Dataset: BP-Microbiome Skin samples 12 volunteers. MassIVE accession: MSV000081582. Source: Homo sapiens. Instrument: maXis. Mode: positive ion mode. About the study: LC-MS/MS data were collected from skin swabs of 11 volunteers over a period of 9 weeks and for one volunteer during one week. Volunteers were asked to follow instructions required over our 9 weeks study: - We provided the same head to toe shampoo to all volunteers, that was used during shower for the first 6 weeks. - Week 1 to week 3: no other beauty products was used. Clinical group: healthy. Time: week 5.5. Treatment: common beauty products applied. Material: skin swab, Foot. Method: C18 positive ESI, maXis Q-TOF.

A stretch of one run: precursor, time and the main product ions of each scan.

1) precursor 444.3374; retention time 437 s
strong (>30%): 444.3401
medium (5-30%): 97.0668 201.1562 216.9036 217.1057 227.1460 239.1439 239.1839 287.0419 311.2459 325.3179 393.3507 395.3601 404.2319 411.3735 425.2950 429.3386 432.9793

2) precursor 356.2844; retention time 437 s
strong (>30%): 356.2841
medium (5-30%): 99.0530 104.0731 109.1031 137.9346 141.1045 204.8809 220.9332 231.2148 233.2232 242.8936 248.1203 289.8374 301.1031 347.4314 349.3126 354.3240 354.7208

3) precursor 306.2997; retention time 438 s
strong (>30%): 89.0583 107.0709 167.0117 167.1042 244.8681 287.1497 289.2702 290.2674 291.2809 304.2018
medium (5-30%): 162.9112 171.0175 209.9051

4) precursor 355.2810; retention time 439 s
strong (>30%): 77.0092 123.1123 153.1660 158.9646 189.1605 320.3425 339.3347 353.2659 355.2792
medium (5-30%): 113.0798 135.1148 223.0065 226.9573 288.9109 313.2870 331.3006 337.2798 338.3438

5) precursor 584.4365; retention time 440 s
strong (>30%): 133.0821 163.1473 177.1099 181.0363 185.0329 221.1372 261.2599 264.9197 276.2432 319.1019 341.2563 411.3535 428.3589 473.2936 539.4052 551.4014 553.4152 567.4324

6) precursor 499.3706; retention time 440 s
strong (>30%): 89.0616 97.0687 97.1021 102.0677 113.1306 166.0881 177.1130 265.1628 285.2803 305.7398 306.2545 442.2197 490.8588 491.3552 493.3375 493.8297 493.8607 499.3696

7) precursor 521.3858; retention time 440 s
strong (>30%): 89.0619 101.0594 117.0911 135.0085 197.2200 253.2318 313.2589 329.6927 378.3605 394.3727 395.2140 406.2444 406.7436 437.2090 483.2021 487.1378 512.8711 513.8687

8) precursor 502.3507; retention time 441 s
strong (>30%): 89.0617 97.0983 102.0679 113.1348 124.0825 133.0875 177.1113 199.1271 232.1314 254.1436 384.2411 393.2473 490.8592 491.3625 491.8616 492.3531 493.3260 502.3538

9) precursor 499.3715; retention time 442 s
strong (>30%): 80.9467 94.8778 95.0812 117.0911 133.0851 177.1204 253.0355 254.1371 258.1778 261.2277 265.1655 371.0604 395.2234 421.2458 461.7952 465.3648 491.3518 491.8699

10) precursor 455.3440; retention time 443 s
strong (>30%): 89.0624 102.0679 133.0849 144.0215 144.0729 165.0929 210.1124 221.1333 239.1438 243.1544 254.1371 295.6876 340.2131 351.1968 376.8536 437.3447 446.8317 447.3264

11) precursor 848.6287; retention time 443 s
strong (>30%): 848.6266
medium (5-30%): 87.0440 89.0596 133.0863 175.0969 177.1117 197.2310 211.0904 218.9548 221.1364 285.2815 309.2744 320.1964 455.1591 459.3547 563.9635 615.4312 807.9930

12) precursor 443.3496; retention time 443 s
strong (>30%): 111.1160 121.0672 177.1098 187.1479 223.1488 257.1503 260.1620 266.2023 283.0377 283.2585 308.2160 312.2987 317.2365 408.3509 414.2208 427.2977 441.3126 443.3549

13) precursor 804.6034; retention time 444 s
strong (>30%): 804.6017
medium (5-30%): 89.0601 133.0866 171.1396 177.1085 177.1286 178.1112 203.1034 217.1649 372.4095 423.7588 610.2785 628.2355 665.9101 678.6931 719.4391 758.3427 802.8546

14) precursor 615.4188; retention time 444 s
strong (>30%): 615.4199
medium (5-30%): 89.0545 135.1124 145.1042 229.1246 303.0862 383.3181 397.3736 413.2301 436.3154 479.2803 532.7812 545.3864 595.3726 597.3241 597.7955 612.4609 613.3616

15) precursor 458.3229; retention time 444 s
strong (>30%): 90.0647 103.0535 149.0168 175.0917 177.1134 210.1182 246.2355 288.1610 332.2058 340.2102 351.2087 370.3178 393.3229 413.0887 438.3733 439.3437 441.2541 449.8014

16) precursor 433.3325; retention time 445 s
strong (>30%): 85.0980 89.0583 149.1334 188.1074 221.1370 318.2025 326.7213 329.1830 329.6925 332.0864 353.2808 381.3398 408.7489 416.7901 425.2996 427.2943 427.7994 431.3552

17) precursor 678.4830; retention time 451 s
strong (>30%): 678.4819
medium (5-30%): 89.0621 109.1012 117.0912 133.0863 191.1336 199.1511 276.1607 285.2900 313.3013 355.2155 362.8052 379.2544 435.2163 499.3586 559.8692 616.4878 674.8928

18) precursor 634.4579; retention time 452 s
strong (>30%): 634.4560
medium (5-30%): 115.0758 169.0347 187.1509 216.9273 257.1889 354.7661 408.3073 425.3364 467.3102 493.1721 554.4449 614.9292 625.8571 631.3546 631.5194 631.5994 632.7889

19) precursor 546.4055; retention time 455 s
strong (>30%): 546.4050
medium (5-30%): 89.0583 95.0852 133.0858 155.0935 277.8380 283.2588 311.2895 351.2176 385.0562 408.0379 414.7513 418.3624 424.9590 437.2797 449.3715 512.3197 529.3596

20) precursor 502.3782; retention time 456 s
strong (>30%): 502.3809
medium (5-30%): 82.0937 125.0676 133.0798 190.1652 193.0849 205.1884 245.1264 271.0900 306.8984 347.2093 369.2935 407.3596 437.2839 440.3571 440.3905 468.3289 478.2411

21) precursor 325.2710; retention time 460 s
strong (>30%): 232.2498 325.2668
medium (5-30%): 95.1045 168.0358 185.1546 186.9985 188.0275 226.2092 233.1929 237.1928 307.2572 308.9042
weak (<5%): 210.9808

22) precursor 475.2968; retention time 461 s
strong (>30%): 102.0662 133.0893 177.1152 187.1399 199.1229 221.1342 223.1282 230.1580 243.1478 251.0545 307.1104 340.7094 353.2211 362.2285 364.1776 371.7387 430.2784 475.2910

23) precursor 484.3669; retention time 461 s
strong (>30%): 89.0600 113.1336 124.0847 133.0871 168.1054 177.1110 211.2379 243.1526 279.2016 370.7290 371.2299 378.7949 467.8386 475.8520 476.3480 478.3304 478.8260 484.3662

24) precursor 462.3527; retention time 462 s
strong (>30%): 133.0840 210.1155 254.1429 340.2078 432.2807 453.8404 454.3320 456.8201
medium (5-30%): 134.0954 142.0981 164.1086 170.1088 188.1039 221.1335 329.1911 385.2630 425.3212 456.3200

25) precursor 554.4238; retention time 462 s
strong (>30%): 111.1161 133.0879 178.1140 206.9520 207.1064 320.1113 345.1195 386.1141 397.2361 407.2633 414.2495 421.0707 429.2070 454.9602 509.4084 510.4226 534.5084 554.4203

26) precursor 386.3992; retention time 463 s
strong (>30%): 324.3654 368.3845 386.4037
medium (5-30%): 95.0853 162.9064 234.9299 245.0023 265.1175 277.0338 280.0862 325.3543 336.8898 338.3758 340.3834 350.3726 350.4138 367.2073 369.3883

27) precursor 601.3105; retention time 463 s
strong (>30%): 233.0992 324.0683 500.2390 527.2406 599.4943 601.3057
medium (5-30%): 149.0996 179.0716 180.0696 201.1706 221.1405 397.1732 431.2899 486.9146 497.3310 499.4035 541.8973 590.3351

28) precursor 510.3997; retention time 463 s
strong (>30%): 465.3717 510.4060
medium (5-30%): 89.0603 117.0762 155.1060 180.9804 184.8898 188.0959 205.1431 223.1167 226.9576 231.1245 275.9694 364.9974 386.7985 416.3567 462.8347 475.3768

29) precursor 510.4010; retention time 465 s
strong (>30%): 89.0622 97.1238 101.0596 191.0685 202.1616 209.0855 216.9216 227.8871 240.1538 249.1301 300.2626 315.2964 397.3050 409.3287 465.4088 466.3958 493.4062 510.3935

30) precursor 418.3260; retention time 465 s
strong (>30%): 83.0875 85.1055 102.0693 111.0702 133.0880 177.1129 184.8899 209.0194 222.1379 232.1320 254.1371 274.1726 293.2186 296.1796 296.1998 304.6933 307.1742 333.1929

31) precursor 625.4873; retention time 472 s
strong (>30%): 89.0597 113.0630 123.1168 133.0878 177.1118 188.1094 221.1465 227.1432 283.1552 311.2898 343.3176 409.3403 496.3646 515.2038 609.4277 622.4026 623.4020 625.4805

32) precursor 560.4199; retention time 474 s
strong (>30%): 560.4202
medium (5-30%): 90.0648 101.0634 131.0967 205.1172 257.1314 263.1302 409.0626 430.7693 431.0541 540.5416 541.4323 557.4694 557.8294
weak (<5%): 359.8878 539.2621 540.4260 554.6038

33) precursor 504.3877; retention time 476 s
strong (>30%): 81.0846 112.1032 136.9651 168.0977 203.0470 213.1202 260.8618 299.2606 305.8720 359.2998 433.8488 440.3323 443.2572 483.7216 501.3774
medium (5-30%): 185.8993 296.9062 485.3463

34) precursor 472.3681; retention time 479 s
strong (>30%): 472.3676
medium (5-30%): 133.0822 165.0599 167.1043 175.9716 184.9005 201.1423 215.1245 288.9313 297.7975 316.0413 328.2938 339.0640 346.7873 360.7709 418.2487 461.9067 469.9050

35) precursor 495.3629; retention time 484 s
strong (>30%): 115.0737 142.9359 158.9672 211.1284 213.0913 224.1303 245.1547 258.2517 295.8215 381.2044 381.3286 431.3021 434.3751 493.3842 495.3652
medium (5-30%): 106.0743 381.3558 411.3701

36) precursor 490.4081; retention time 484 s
strong (>30%): 89.0603 125.1345 143.1047 165.0907 184.8871 199.1231 217.1436 218.1471 274.8279 285.2398 313.2748 313.3296 331.2915 455.3776 456.3823 486.7347 487.3357 488.3983

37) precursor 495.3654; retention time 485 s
strong (>30%): 495.3615
medium (5-30%): 140.1523 151.1113 201.1369 219.1582 313.2768 317.2016 338.3032 364.8909 382.3075 393.1777 397.2206 427.8041 434.3336 436.2954 461.3303 475.8535 493.3399

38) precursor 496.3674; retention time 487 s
strong (>30%): 496.3687
medium (5-30%): 120.9886 133.0867 140.0698 181.0899 183.0964 184.8896 207.1036 224.0974 270.8642 287.7801 312.8334 324.8915 332.7209 456.1228 479.4083 480.2911 494.5638

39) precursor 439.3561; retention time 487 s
strong (>30%): 133.0867 149.1286 173.1298 179.1423 179.1742 203.1348 203.1858 205.1959 213.1695 231.1907 269.1819 332.8224 379.9282 384.2337 420.3328 422.1811 423.3828 436.3741

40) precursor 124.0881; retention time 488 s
strong (>30%): 124.0877
medium (5-30%): 122.9668 124.0382

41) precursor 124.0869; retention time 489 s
strong (>30%): 123.0878 124.0361 124.0859
medium (5-30%): 123.9696 124.1622

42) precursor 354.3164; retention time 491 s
strong (>30%): 93.0376 113.0793 127.0966 133.9780 148.0816 169.1404 206.8947 225.2593 288.9344 310.8497 313.2975 331.2992 332.3001 336.2910 349.3349
medium (5-30%): 235.9116 264.8581 319.2935

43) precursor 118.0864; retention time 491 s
strong (>30%): 118.0854
medium (5-30%): 80.4574 98.2691

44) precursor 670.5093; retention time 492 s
strong (>30%): 670.5052
medium (5-30%): 97.1020 99.1203 117.0932 133.0870 146.1262 153.0897 154.0751 155.1817 158.9570 177.1119 177.1654 231.1211 238.1673 296.2521 384.1867 433.3311 667.4298

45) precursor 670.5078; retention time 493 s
strong (>30%): 133.0851 205.1022 670.5106
medium (5-30%): 89.0639 117.0868 149.0995 177.1179 185.0977 207.1379 299.2950 309.2153 331.2286 369.2707 401.8615 618.0187 637.4730 649.4391 653.5063

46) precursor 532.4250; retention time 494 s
strong (>30%): 85.0999 121.0389 132.9881 173.1089 227.1326 233.1141 241.1187 245.1401 275.2562 327.2991 413.1457 415.3103 493.2160 497.3909 498.3905 525.8893 529.4023 530.4137

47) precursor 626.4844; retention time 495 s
strong (>30%): 626.4872
medium (5-30%): 89.0635 137.1095 140.0699 141.1637 175.1104 177.1165 191.1783 193.1956 202.9536 244.9368 255.2701 303.2148 420.8793 453.3675 581.4742 609.4449 612.9343

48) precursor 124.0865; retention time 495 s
strong (>30%): 124.0883
medium (5-30%): 123.0881 123.1190 124.0361

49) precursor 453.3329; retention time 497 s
strong (>30%): 113.1306 159.1150 162.1333 169.1974 171.1154 177.1649 187.1541 187.1861 201.1585 241.1927 316.8261 334.2746 385.9969 391.3277 392.3422 407.3315 451.3502 453.3362

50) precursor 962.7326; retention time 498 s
strong (>30%): 89.0564 115.1131 128.1139 157.0529 213.1577 218.9226 220.7559 227.1999 231.1936 248.1140 407.2430 463.2317 696.6835 719.4821 863.1057 903.5992 960.6502 962.7313

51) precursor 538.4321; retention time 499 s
strong (>30%): 493.4078 538.4300
medium (5-30%): 117.0911 133.0591 133.0834 161.0794 185.1193 191.1094 211.1309 283.1768 299.2845 314.2517 317.1906 402.3076 410.1729 427.3637 494.4173 514.6844

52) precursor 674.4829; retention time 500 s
strong (>30%): 213.1103 227.1257 383.2044 401.2114 402.2213 469.3452 483.3661 639.4432 641.4496 674.4728
medium (5-30%): 126.1014 173.0828 264.1375 335.1768 385.2032 455.3719 536.9337 672.4670

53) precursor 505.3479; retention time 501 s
strong (>30%): 133.0043 505.3496
medium (5-30%): 115.0779 177.1100 188.9092 199.0894 250.8932 267.8074 273.1036 379.8006 381.3324 381.6974 381.7945 426.8013 429.2732 432.7482 460.9460 499.0878

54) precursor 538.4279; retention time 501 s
strong (>30%): 133.0822 239.1565 264.2635 538.4293
medium (5-30%): 89.0621 168.0372 223.1284 281.2484 282.2728 323.1597 377.3290 391.3233 400.8342 494.3073 503.3604 521.4370 522.4351 523.3716

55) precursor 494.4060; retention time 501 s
strong (>30%): 107.0881 125.1011 133.0848 177.1127 177.1603 272.6964 369.2518 445.4951 449.3797 477.3681 491.3417 491.7869 494.4037
medium (5-30%): 90.0611 115.1142 239.1539 410.7734 450.7470

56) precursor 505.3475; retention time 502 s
strong (>30%): 505.3505
medium (5-30%): 97.1022 125.0968 167.1046 184.8941 217.1443 217.1648 219.8772 239.2275 298.8314 327.2852 366.1760 399.3038 425.3821 464.1190 469.3877 470.3885 486.1827

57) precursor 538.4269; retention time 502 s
strong (>30%): 97.1003 121.1026 133.0870 177.1129 182.1484 195.1210 221.1377 264.8426 283.1706 311.2081 311.3077 493.4107 494.4141 521.4307 523.4405 535.2130 535.4061 538.4264

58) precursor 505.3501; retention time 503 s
strong (>30%): 505.3486
medium (5-30%): 102.0713 133.0846 231.1245 271.9748 313.2980 356.4083 365.7878 445.6675 465.3701 471.7214 503.2715
weak (<5%): 249.1143 433.9320 435.7477 459.8033 475.7497 489.8098

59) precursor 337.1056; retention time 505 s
strong (>30%): 190.9035 191.0326 202.9621 220.8625 254.8732 300.7965 318.8785
medium (5-30%): 85.9235 335.0640

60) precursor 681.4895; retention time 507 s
strong (>30%): 89.0584 127.0721 140.0675 155.1035 177.1233 251.1704 255.2320 333.1890 396.3652 400.7347 415.2336 419.2292 439.2277 571.5290 667.5281 673.8296 679.4669 681.4860
